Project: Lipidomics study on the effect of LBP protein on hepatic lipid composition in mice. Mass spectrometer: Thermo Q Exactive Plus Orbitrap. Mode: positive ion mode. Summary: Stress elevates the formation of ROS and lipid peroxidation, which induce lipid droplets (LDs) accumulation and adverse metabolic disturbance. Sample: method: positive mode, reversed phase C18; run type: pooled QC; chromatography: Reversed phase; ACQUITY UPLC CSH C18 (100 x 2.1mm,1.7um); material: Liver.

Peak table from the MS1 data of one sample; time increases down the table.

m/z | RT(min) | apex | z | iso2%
239.224 | 0.90 | 2.8e6 | - | -
241.221 | 0.90 | 9.1e5 | - | -
531.309 | 0.95 | 5.7e6 | 1 | -
268.103 | 0.95 | 1.4e6 | - | -
365.105 | 0.95 | 1.0e6 | 1 | -
417.245 | 0.95 | 8.8e5 | - | -
516.298 | 0.97 | 7.2e6 | 1 | 5
480.277 | 0.97 | 7.0e6 | 1 | 3
291.069 | 0.97 | 4.6e6 | 1 | -
237.180 | 0.97 | 3.8e6 | 1 | -
514.283 | 0.97 | 2.8e6 | 1 | -
248.149 | 0.97 | 2.0e6 | - | -
250.093 | 0.97 | 1.9e6 | 1 | -
210.133 | 0.97 | 1.8e6 | 1 | -
496.272 | 0.97 | 1.7e6 | 1 | -
244.079 | 0.97 | 1.5e6 | 1 | -
230.095 | 0.97 | 1.5e6 | 1 | -
235.165 | 0.97 | 1.3e6 | - | -
427.108 | 0.97 | 1.2e6 | - | -
249.155 | 0.97 | 1.2e6 | - | -
229.154 | 0.97 | 1.1e6 | 1 | -
282.119 | 0.97 | 1.1e6 | - | -
269.087 | 0.97 | 1.0e6 | - | -
264.144 | 0.97 | 9.4e5 | - | -
307.043 | 0.99 | 7.5e6 | 1 | 6
498.288 | 0.99 | 5.5e6 | 1 | 3
641.313 | 0.99 | 4.0e6 | 1 | 11
462.266 | 0.99 | 3.9e6 | 1 | -
246.170 | 0.99 | 1.5e6 | 1 | -
295.066 | 0.99 | 1.5e6 | - | -
204.123 | 0.99 | 1.5e6 | 1 | -
663.295 | 0.99 | 1.1e6 | 1 | -
240.053 | 0.99 | 1.0e6 | - | -
218.138 | 0.99 | 9.9e5 | - | -
538.280 | 1.01 | 5.4e6 | 1 | 5
647.393 | 1.01 | 2.7e6 | 1 | 10
221.186 | 1.01 | 2.3e6 | 1 | -
279.227 | 1.01 | 2.3e6 | 1 | -
560.262 | 1.01 | 1.3e6 | 1 | -
220.118 | 1.01 | 1.2e6 | - | -
232.116 | 1.01 | 9.1e5 | - | -
219.170 | 1.01 | 9.0e5 | - | -
257.147 | 1.03 | 5.9e6 | 1 | 8
554.254 | 1.03 | 3.6e6 | 1 | 12
576.235 | 1.03 | 1.6e6 | 1 | 12
500.303 | 1.03 | 1.3e6 | 1 | -
430.367 | 1.03 | 1.3e6 | 1 | -
464.282 | 1.03 | 1.2e6 | 1 | -
205.097 | 1.03 | 1.2e6 | - | -
273.120 | 1.03 | 1.2e6 | - | -
279.202 | 1.03 | 1.1e6 | - | -
321.130 | 1.03 | 9.6e5 | - | -
432.383 | 1.03 | 8.8e5 | 1 | -
365.156 | 1.03 | 8.4e5 | - | -
332.955 | 1.03 | 8.4e5 | - | -
262.237 | 1.05 | 8.7e6 | 1 | -
306.263 | 1.05 | 2.3e6 | 1 | -
296.065 | 1.05 | 1.7e6 | - | -
269.201 | 1.05 | 1.7e6 | 1 | -
258.109 | 1.05 | 1.6e6 | - | -
210.050 | 1.05 | 1.2e6 | - | -
201.933 | 1.05 | 9.8e5 | - | -
446.399 | 1.07 | 1.7e6 | - | -
226.024 | 1.07 | 9.6e5 | - | -
402.178 | 1.07 | 9.6e5 | - | -
444.383 | 1.10 | 1.8e6 | 1 | -
203.150 | 1.12 | 2.2e6 | - | -
334.294 | 1.14 | 3.1e6 | 1 | -
328.224 | 1.14 | 1.4e6 | - | -
428.218 | 1.14 | 9.4e5 | - | -
265.111 | 1.16 | 8.2e6 | 1 | -
570.245 | 1.16 | 4.8e6 | 1 | -
537.258 | 1.16 | 3.0e6 | 1 | -
530.274 | 1.16 | 2.7e6 | 1 | -
532.290 | 1.16 | 2.1e6 | - | -
211.122 | 1.16 | 2.0e6 | - | -
534.305 | 1.16 | 1.4e6 | - | -
449.348 | 1.16 | 1.3e6 | - | -
576.353 | 1.16 | 1.1e6 | - | -
612.331 | 1.16 | 9.2e5 | - | -
341.247 | 1.16 | 8.7e5 | - | -
516.331 | 1.18 | 1.4e7 | 1 | 6
477.379 | 1.18 | 9.5e6 | 1 | -
437.192 | 1.18 | 8.5e6 | 1 | -
518.310 | 1.18 | 5.6e6 | 1 | -
327.007 | 1.18 | 3.7e6 | - | -
679.315 | 1.18 | 3.5e6 | 1 | -
546.305 | 1.18 | 3.1e6 | 1 | -
641.358 | 1.18 | 2.8e6 | 1 | -
463.363 | 1.18 | 2.8e6 | 1 | -
393.285 | 1.18 | 2.6e6 | - | -
376.258 | 1.18 | 2.6e6 | - | -
499.114 | 1.18 | 2.3e6 | 1 | 37
414.214 | 1.18 | 2.2e6 | - | -
412.305 | 1.18 | 1.6e6 | - | -
421.316 | 1.18 | 1.0e6 | - | -
846.440 | 1.18 | 9.9e5 | - | -
260.258 | 1.18 | 9.0e5 | - | -
576.315 | 1.18 | 8.6e5 | - | -
502.315 | 1.19 | 1.4e7 | 1 | 10
400.281 | 1.19 | 7.2e6 | 1 | -
329.005 | 1.19 | 2.3e6 | - | -
444.308 | 1.19 | 2.1e6 | - | -
384.308 | 1.19 | 2.0e6 | - | -
591.087 | 1.19 | 2.0e6 | 1 | 67
397.200 | 1.19 | 1.5e6 | - | -
770.459 | 1.19 | 1.3e6 | - | -
473.264 | 1.19 | 1.1e6 | - | -
407.355 | 1.19 | 1.1e6 | - | -
301.229 | 1.19 | 9.3e5 | - | -
340.281 | 1.21 | 2.6e6 | - | -
441.190 | 1.21 | 1.7e6 | - | -
518.274 | 1.21 | 1.3e6 | - | -
295.117 | 1.21 | 1.2e6 | - | -
462.275 | 1.23 | 4.7e6 | - | -
281.138 | 1.23 | 4.3e6 | - | -
474.284 | 1.23 | 1.5e6 | - | -
356.255 | 1.25 | 6.5e6 | 1 | -
426.320 | 1.25 | 5.3e6 | 1 | -
406.352 | 1.25 | 3.5e6 | - | -
459.248 | 1.25 | 2.9e6 | - | -
373.273 | 1.25 | 1.8e6 | - | -
458.216 | 1.28 | 3.3e6 | 1 | -
479.146 | 1.28 | 2.6e6 | - | -
688.477 | 1.28 | 2.3e6 | 1 | -
230.247 | 1.29 | 6.9e6 | 1 | -
274.288 | 1.29 | 2.4e6 | - | -
355.262 | 1.29 | 1.5e6 | - | -
274.191 | 1.29 | 9.9e5 | - | -
644.452 | 1.29 | 9.1e5 | - | -
286.309 | 1.33 | 2.2e6 | - | -
256.263 | 1.33 | 1.9e6 | - | -
486.248 | 1.33 | 1.5e6 | - | -
288.289 | 1.33 | 1.4e6 | - | -
414.372 | 1.33 | 1.0e6 | - | -
363.278 | 1.33 | 9.7e5 | - | -
304.299 | 1.35 | 4.9e6 | 1 | -
272.258 | 1.37 | 2.7e6 | 1 | -
580.279 | 1.41 | 2.9e6 | 1 | -
370.294 | 1.41 | 1.5e6 | - | -
621.303 | 1.41 | 1.2e6 | - | -
478.234 | 1.41 | 9.8e5 | - | -
433.176 | 1.41 | 9.0e5 | - | -
412.339 | 1.41 | 8.4e5 | - | -
390.357 | 1.44 | 1.5e7 | 1 | 4
556.279 | 1.44 | 7.6e6 | 1 | 12
384.286 | 1.44 | 2.9e6 | - | -
492.307 | 1.44 | 2.1e6 | - | -
396.310 | 1.44 | 2.1e6 | 1 | -
428.313 | 1.44 | 1.8e6 | - | -
368.313 | 1.44 | 1.8e6 | - | -
434.383 | 1.44 | 1.7e6 | - | -
414.321 | 1.44 | 1.5e6 | 1 | -
428.387 | 1.44 | 1.2e6 | 1 | -
290.283 | 1.44 | 9.6e5 | - | -
353.985 | 1.44 | 8.5e5 | - | -
440.336 | 1.46 | 4.0e6 | 1 | -
500.276 | 1.46 | 3.5e6 | 1 | -
388.250 | 1.46 | 2.2e6 | - | -
524.276 | 1.46 | 2.1e6 | 1 | -
540.305 | 1.46 | 2.0e6 | - | -
412.250 | 1.46 | 1.2e6 | - | -
1173.626 | 1.47 | 4.3e6 | 1 | 32
869.636 | 1.47 | 4.1e6 | 1 | -
1157.653 | 1.47 | 4.0e6 | 1 | -
509.286 | 1.47 | 2.2e6 | - | -
506.263 | 1.47 | 8.8e5 | - | -
476.276 | 1.49 | 2.3e6 | - | -
568.098 | 1.49 | 1.3e6 | - | -
298.273 | 1.49 | 1.2e6 | - | -
314.341 | 1.49 | 1.1e6 | - | -
468.308 | 1.51 | 1.0e7 | 1 | -
372.310 | 1.51 | 3.0e6 | - | -
1149.626 | 1.51 | 2.2e6 | - | -
472.341 | 1.51 | 1.5e6 | - | -
572.434 | 1.51 | 1.4e6 | - | -
280.263 | 1.51 | 1.0e6 | - | -
566.321 | 1.53 | 8.5e6 | 1 | -
258.278 | 1.53 | 2.5e6 | - | -
528.409 | 1.53 | 2.4e6 | - | -
1133.652 | 1.53 | 2.1e6 | 1 | -
568.583 | 1.53 | 1.3e6 | - | -
688.344 | 1.53 | 1.2e6 | - | -
1131.576 | 1.53 | 1.0e6 | - | -
1093.623 | 1.55 | 1.4e7 | 1 | 24
279.158 | 1.55 | 4.2e6 | - | -
568.296 | 1.55 | 3.8e6 | - | -
548.274 | 1.55 | 3.4e6 | 1 | -
564.247 | 1.55 | 2.6e6 | - | -
550.327 | 1.55 | 2.1e6 | - | -
658.334 | 1.55 | 2.0e6 | - | -
1085.652 | 1.55 | 1.8e6 | - | -
532.278 | 1.55 | 1.4e6 | - | -
205.085 | 1.55 | 1.2e6 | - | -
1110.657 | 1.55 | 1.1e6 | - | -
408.394 | 1.55 | 8.7e5 | - | -
440.357 | 1.57 | 2.9e6 | - | -
1062.657 | 1.57 | 2.0e6 | - | -
1125.625 | 1.57 | 1.6e6 | 1 | -
279.231 | 1.57 | 1.1e6 | - | -
